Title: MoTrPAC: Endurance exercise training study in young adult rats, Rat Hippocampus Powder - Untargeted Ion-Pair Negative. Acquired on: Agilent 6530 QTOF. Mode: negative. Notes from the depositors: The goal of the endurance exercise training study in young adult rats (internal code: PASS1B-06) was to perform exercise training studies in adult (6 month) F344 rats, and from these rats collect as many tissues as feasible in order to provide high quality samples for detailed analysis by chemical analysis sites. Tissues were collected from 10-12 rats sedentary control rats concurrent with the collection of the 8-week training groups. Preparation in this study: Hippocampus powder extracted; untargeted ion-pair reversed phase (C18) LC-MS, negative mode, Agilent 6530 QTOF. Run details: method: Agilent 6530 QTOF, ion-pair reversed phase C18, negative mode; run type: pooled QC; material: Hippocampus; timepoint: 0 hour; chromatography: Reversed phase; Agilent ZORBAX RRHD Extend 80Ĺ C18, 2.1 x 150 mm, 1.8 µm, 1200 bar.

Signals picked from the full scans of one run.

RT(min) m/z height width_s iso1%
14.48 598.948 1.3e3 19 -
14.48 932.001 1.2e3 14 -
14.48 884.000 9.8e2 16 -
14.50 1068.012 2.1e3 10 -
14.50 586.306 2.1e3 19 -
14.50 1148.006 1.9e3 16 -
14.50 1195.013 1.8e3 11 -
14.50 498.276 1.8e3 21 -
14.50 1195.998 1.7e3 8 -
14.50 1002.003 1.6e3 13 -
14.50 918.998 1.6e3 8 -
14.50 969.989 1.6e3 12 -
14.50 389.985 1.5e3 20 -
14.50 962.003 1.4e3 18 -
14.50 927.984 1.4e3 7 -
14.50 510.999 9.7e2 6 -
14.51 571.834 3.7e3 12 -
14.51 205.153 2.8e3 6 -
14.51 468.269 2.8e3 31 -
14.51 1088.007 2.2e3 14 -
14.51 489.348 2.1e3 10 -
14.51 570.317 1.9e3 10 -
14.51 512.292 1.7e3 12 -
14.51 1052.003 1.6e3 9 -
14.51 553.992 1.6e3 14 -
14.51 1018.991 1.3e3 10 -
14.51 528.455 1.1e3 9 -
14.51 995.004 1.1e3 18 -
14.51 556.960 1.1e3 24 -
14.51 1017.010 1.0e3 7 -
14.51 465.287 1.0e3 20 -
14.53 544.261 3.3e3 10 -
14.53 886.006 3.1e3 6 -
14.53 231.934 2.2e3 22 -
14.53 975.995 1.4e3 10 -
14.53 551.012 1.1e3 10 -
14.53 948.998 1.1e3 6 -
14.55 388.236 2.6e3 5 -
14.55 1122.016 2.2e3 16 -
14.55 1190.009 2.1e3 18 -
14.55 390.300 1.8e3 11 -
14.55 491.313 1.7e3 11 -
14.55 1152.025 1.7e3 15 -
14.55 1186.024 1.7e3 8 -
14.55 1081.001 1.7e3 10 -
14.55 967.997 1.4e3 8 -
14.55 992.998 1.4e3 28 -
14.55 1037.004 1.3e3 11 -
14.55 1115.020 1.2e3 14 -
14.55 900.004 1.0e3 18 -
14.56 112.982 1.8e3 26 -
14.56 497.303 1.5e3 8 -
14.56 1061.996 1.5e3 7 80
14.56 479.272 1.4e3 6 -
14.56 1058.028 1.3e3 15 -
14.56 490.352 1.1e3 6 -
14.56 1141.023 9.9e2 19 -
14.56 1165.022 9.9e2 18 -
14.58 316.912 2.3e3 14 -
14.58 1074.018 1.5e3 18 -
14.60 1144.040 2.1e3 9 -
14.60 992.006 2.0e3 14 -
14.60 1064.021 1.8e3 15 -
14.60 1060.034 1.8e3 11 -
14.60 1197.029 1.3e3 15 110
14.60 1153.034 1.2e3 17 -
14.61 737.040 2.4e3 7 -
14.61 991.983 1.9e3 12 -
14.61 1198.008 1.9e3 12 -
14.61 1184.022 1.7e3 19 -
14.61 551.303 1.5e3 18 -
14.61 377.177 1.4e3 22 -
14.61 283.256 1.0e3 7 -
14.63 475.174 3.8e3 8 -
14.63 478.149 3.7e3 8 -
14.63 482.126 3.6e3 8 -
14.63 505.343 3.4e3 6 -
14.63 900.053 2.8e3 5 -
14.63 586.326 2.4e3 9 -
14.63 527.328 2.2e3 5 -
14.63 557.178 1.9e3 8 -
14.63 551.321 1.6e3 9 -
14.63 563.126 1.6e3 8 -
14.63 1174.034 1.6e3 16 -
14.63 1178.043 1.6e3 8 74
14.63 1186.046 1.6e3 13 -
14.63 141.017 1.6e3 17 -
14.63 1020.030 1.5e3 7 -
14.63 817.284 1.5e3 7 -
14.63 475.336 1.4e3 8 -
14.63 323.168 1.4e3 11 -
14.63 958.023 1.3e3 8 -
14.63 1188.050 1.3e3 17 -
14.63 1156.193 1.3e3 7 -
14.63 542.309 1.3e3 18 -
14.63 1069.013 1.2e3 10 -
14.63 1071.035 1.2e3 14 -
14.63 1093.040 1.1e3 9 -
14.63 1033.013 1.0e3 11 -
14.65 1122.037 1.5e3 17 -
14.65 1180.021 1.3e3 7 -
14.66 353.201 3.9e3 4 -
14.66 572.312 3.7e3 11 -
14.66 494.332 3.4e3 29 -
14.66 567.105 3.2e3 9 -
14.66 489.365 2.6e3 16 -
14.66 506.204 2.5e3 5 -
14.66 390.312 2.1e3 16 -
14.66 1196.043 1.6e3 6 -
14.66 1192.032 1.6e3 10 -
14.66 1071.215 1.6e3 7 -
14.66 562.360 1.5e3 14 -
14.66 1132.031 1.4e3 14 -
14.66 607.378 1.3e3 8 -
14.66 642.154 1.3e3 8 -
14.66 645.131 1.2e3 7 -
14.66 1064.458 1.2e3 7 -
14.66 1022.034 1.2e3 10 -
14.66 1149.439 1.2e3 6 -
14.66 625.344 1.1e3 7 -
14.66 996.020 1.1e3 10 -
14.66 653.079 1.1e3 11 -
14.66 1004.024 1.1e3 11 -
14.66 1135.023 1.0e3 16 -
14.68 199.170 3.5e3 4 -
14.68 734.412 3.0e3 6 -
14.68 824.554 2.8e3 7 62
14.68 560.152 2.2e3 7 -
14.68 366.151 1.8e3 4 -
14.68 823.614 1.5e3 29 -
14.68 1160.034 1.5e3 9 -
14.68 1044.024 1.4e3 18 -
14.68 1134.039 1.3e3 11 -
14.68 1027.021 1.3e3 8 -
14.68 1104.038 1.2e3 6 -
14.68 806.620 1.2e3 20 -
14.68 1008.019 1.1e3 13 -
14.68 1050.031 1.1e3 14 -
14.70 397.226 3.1e3 6 -
14.70 281.173 2.1e3 4 -
14.70 284.148 2.1e3 4 -
14.70 727.591 1.8e3 30 -
14.70 580.342 1.6e3 5 -
14.70 803.276 1.5e3 6 -
14.70 556.287 1.5e3 12 -
14.70 115.921 1.4e3 9 -
14.70 1178.027 1.4e3 14 -
14.70 1156.031 1.2e3 13 -
14.70 618.313 1.1e3 13 -
14.70 1112.032 1.1e3 12 -
14.70 1047.026 1.1e3 8 -
14.70 1078.017 1.1e3 21 -
14.70 1109.017 1.0e3 5 -
14.70 1146.039 1.0e3 5 -
14.70 601.425 9.5e2 7 -
14.71 529.471 1.4e3 4 -
14.71 472.341 1.2e3 11 -
14.71 511.017 1.2e3 24 -
14.71 600.332 1.0e3 6 -
14.71 960.017 1.0e3 13 -
14.73 914.071 3.3e3 5 -
14.73 701.292 2.8e3 6 45
14.73 526.317 2.2e3 6 -
14.73 528.475 2.0e3 6 -
14.73 874.220 2.0e3 4 53
14.73 984.999 1.6e3 23 -
14.73 652.331 1.4e3 4 -
14.73 1110.028 1.3e3 11 -
14.73 1098.027 1.3e3 15 -
14.73 1150.032 1.1e3 11 -
14.75 568.353 2.9e3 7 -
14.75 959.197 2.1e3 4 -
14.75 387.026 1.9e3 30 -
14.75 441.252 1.7e3 5 -
14.75 1154.029 1.4e3 12 -
14.75 1123.011 1.4e3 13 -
14.75 485.279 1.3e3 13 -
14.76 996.741 3.8e3 16 -
14.76 1081.719 3.8e3 9 -
14.76 656.832 3.4e3 23 -
14.76 1166.697 3.3e3 8 -
14.76 401.898 2.4e3 24 -
14.76 469.029 2.3e3 30 -
14.76 486.876 1.8e3 30 -
14.76 231.944 1.7e3 28 -
14.76 953.038 1.4e3 23 -
14.76 382.131 1.3e3 21 -
14.76 1082.018 1.1e3 11 -
14.76 990.024 1.1e3 15 -
14.76 465.308 1.1e3 25 -
14.76 868.065 1.1e3 8 -
14.78 595.290 2.8e3 6 -
14.78 829.294 2.1e3 8 -
14.78 727.642 1.6e3 16 -
14.78 556.296 1.5e3 9 -
14.78 568.270 1.4e3 4 -
14.78 1188.028 1.1e3 8 -
14.78 680.974 1.0e3 22 -
14.78 1092.011 9.9e2 14 -
14.80 571.854 2.5e3 30 -
14.80 629.247 2.1e3 6 -
14.80 63.993 1.9e3 16 -
14.80 495.331 1.7e3 30 -
14.80 662.119 1.7e3 7 -
14.80 390.001 1.7e3 30 -
14.80 554.007 1.6e3 26 -
14.80 738.279 1.4e3 7 -
14.80 554.452 1.2e3 5 -
14.80 472.335 1.1e3 14 -
14.80 914.275 1.0e3 11 -
14.80 505.341 1.0e3 6 -
14.80 574.311 9.5e2 22 -
14.81 843.312 3.3e3 10 57
14.81 1174.964 2.9e3 11 -
14.81 531.274 2.6e3 8 -
14.81 495.301 1.8e3 34 -
14.81 573.319 1.6e3 10 -
14.81 659.344 1.3e3 17 -
14.81 522.303 1.3e3 6 -
14.81 1136.032 1.2e3 18 -
14.81 922.027 1.1e3 17 -
14.81 744.319 1.1e3 14 -
14.81 1118.034 1.1e3 9 -
14.81 463.328 1.1e3 7 -
14.81 477.952 1.0e3 27 -
14.83 758.336 3.8e3 9 43
14.83 1089.986 3.7e3 14 29
14.83 928.290 3.1e3 10 42
14.83 489.191 3.1e3 11 28
14.83 520.269 2.6e3 5 -
14.83 1098.243 2.4e3 10 38
14.83 471.213 2.1e3 5 -
14.83 621.394 1.8e3 6 -
14.83 669.296 1.8e3 6 55
14.83 577.143 1.7e3 8 -
14.83 637.361 1.5e3 12 -
14.83 1183.222 1.5e3 10 -
14.83 571.194 1.4e3 9 -
14.83 598.969 1.2e3 24 -
14.83 659.147 1.1e3 10 -
14.83 752.076 1.1e3 10 -
14.83 584.346 1.1e3 6 -
14.83 982.011 1.1e3 18 -
14.83 1194.025 1.0e3 14 -
14.83 1014.270 1.0e3 7 -
14.83 662.333 9.6e2 12 -
14.85 730.621 3.4e3 30 -
14.85 570.332 2.7e3 18 51
14.85 378.157 2.4e3 4 -
14.85 574.168 2.1e3 7 -
14.85 132.924 1.7e3 30 -
14.85 468.283 1.5e3 23 -
14.85 399.322 1.5e3 19 -
14.85 675.358 1.1e3 9 -
14.85 1050.011 9.7e2 5 -
14.86 507.274 4.0e3 5 -
14.86 928.087 3.3e3 5 35
14.86 492.165 2.9e3 10 -
14.86 667.625 2.0e3 30 -
14.86 755.210 1.7e3 7 -
14.86 822.612 1.7e3 30 -
14.86 595.995 1.6e3 30 -
14.86 415.353 1.4e3 8 -
14.86 811.598 1.1e3 19 -
14.86 392.975 1.1e3 23 -
14.88 552.332 3.8e3 9 39
14.88 476.279 2.4e3 5 -
14.88 929.494 2.2e3 6 49
14.88 551.031 1.6e3 24 -
14.88 513.992 1.4e3 33 -
14.88 498.311 1.0e3 8 -
14.88 677.998 1.0e3 26 -
14.88 788.615 9.7e2 9 -
14.88 339.302 9.5e2 8 -
14.90 751.276 3.0e3 5 43
14.90 836.253 3.0e3 6 -
14.90 467.311 2.3e3 6 -
14.90 674.360 2.2e3 10 -
14.90 751.075 1.8e3 12 -
14.90 852.585 1.8e3 9 -
14.90 935.980 1.6e3 8 -
14.90 1014.473 1.4e3 5 -
14.90 818.502 1.1e3 7 -
14.90 1184.224 1.0e3 9 -
14.90 1070.020 9.9e2 9 -
14.90 297.244 9.8e2 4 -
14.90 367.217 9.6e2 5 -
14.91 435.211 2.8e3 4 35
14.91 1013.267 2.1e3 11 -
14.91 402.298 1.7e3 20 -
14.91 921.029 1.7e3 12 -
14.91 225.186 1.1e3 5 -
14.91 305.022 9.5e2 21 -
14.93 714.298 2.9e3 5 -
14.93 892.515 2.6e3 4 -
14.93 572.318 2.2e3 8 -
14.93 884.253 1.7e3 5 -
14.93 411.242 1.3e3 7 -
14.93 516.968 1.2e3 21 -
14.93 969.230 1.1e3 4 -
14.93 303.234 1.0e3 5 -
14.93 636.010 1.0e3 26 -
14.95 474.979 1.8e3 23 -
14.95 567.327 1.7e3 7 -
14.95 475.330 1.6e3 21 -
14.95 711.324 1.5e3 4 -
14.95 609.255 1.5e3 13 -
14.95 799.276 1.4e3 4 -
14.95 1123.449 1.4e3 9 -
14.95 708.349 1.3e3 6 -
14.95 1054.206 1.1e3 4 -
14.95 594.302 9.5e2 4 -
14.96 528.274 3.3e3 4 31
14.96 953.495 3.2e3 5 41
14.96 279.233 3.0e3 6 -
14.96 670.233 2.3e3 8 -
14.96 493.338 2.0e3 30 -
14.96 1038.471 2.0e3 5 45
14.96 556.981 1.2e3 11 -
14.96 526.298 1.2e3 6 -
14.96 280.237 1.1e3 5 -
14.96 840.188 1.1e3 12 -
14.98 942.103 3.5e3 5 -
14.98 766.354 2.9e3 5 32
14.98 772.303 2.8e3 5 37
14.98 769.329 2.6e3 5 -
14.98 1043.610 2.5e3 4 58
14.98 528.301 2.5e3 5 34
14.98 588.332 1.8e3 4 -
14.98 857.280 1.6e3 5 -
14.98 1128.588 1.5e3 4 -
14.98 656.265 1.4e3 4 -
14.98 854.500 1.4e3 7 -
14.98 1091.648 1.3e3 6 -
14.98 851.331 1.1e3 8 -
15.00 494.298 3.9e3 44 -
15.00 482.349 1.8e3 6 -
15.00 522.286 1.3e3 5 -
15.00 854.302 1.3e3 6 -
15.00 280.160 9.7e2 10 -
15.00 741.251 9.6e2 4 -
15.01 1121.677 2.9e3 5 50
15.01 143.992 2.8e3 12 -
15.01 558.292 2.4e3 14 -
15.01 1019.611 2.1e3 5 -
15.01 112.986 2.0e3 30 -
15.01 883.538 1.1e3 7 -
15.01 457.236 1.1e3 5 -
15.01 377.191 1.1e3 30 -
15.03 561.256 3.3e3 6 -
15.03 491.324 2.0e3 30 -
15.03 995.613 2.0e3 5 -
15.03 447.216 1.7e3 4 -
15.03 622.332 1.1e3 7 -
15.05 1176.164 3.7e3 6 35
15.05 1097.679 3.4e3 5 71
15.05 943.511 3.4e3 5 50
15.05 742.353 2.9e3 7 42
15.05 504.311 2.6e3 6 -
15.05 764.088 2.5e3 5 -
15.05 830.305 2.4e3 6 -
15.05 564.336 2.2e3 5 53
15.05 584.339 1.7e3 8 -
15.05 519.366 1.6e3 5 -
15.05 830.503 1.6e3 6 52
15.05 828.333 1.6e3 5 -
15.05 860.539 1.5e3 5 -
15.05 1182.656 1.5e3 5 -
15.05 827.330 1.4e3 8 -
15.05 816.484 1.4e3 4 -
15.05 915.282 1.3e3 5 -
15.05 881.567 1.3e3 6 -
15.05 918.259 1.3e3 6 -
15.05 1188.989 1.2e3 6 -
15.05 586.339 9.7e2 5 -
15.06 421.205 2.5e3 5 -
15.06 251.202 2.2e3 4 -
15.06 433.237 2.2e3 6 -
15.06 849.068 1.8e3 5 -
15.06 770.533 1.6e3 4 -
15.06 1028.490 1.5e3 4 72
15.06 934.044 1.5e3 5 -
15.06 1113.466 1.2e3 5 -
15.06 225.995 1.1e3 6 -
15.06 333.205 1.1e3 4 -
15.06 526.460 1.1e3 4 -
15.06 644.354 1.0e3 4 -
15.06 503.205 9.7e2 10 -
15.08 679.112 2.9e3 5 -
15.08 887.498 2.4e3 5 -
15.08 731.623 2.3e3 17 -
15.08 471.263 1.5e3 14 -
15.08 1019.023 1.4e3 6 -
15.08 668.629 1.3e3 7 -
15.08 787.612 1.3e3 30 -
15.08 647.328 1.2e3 5 -
15.10 568.317 1.5e3 14 -
15.13 628.313 3.3e3 6 -
15.13 632.291 1.7e3 5 -
15.15 573.378 3.3e3 4 -
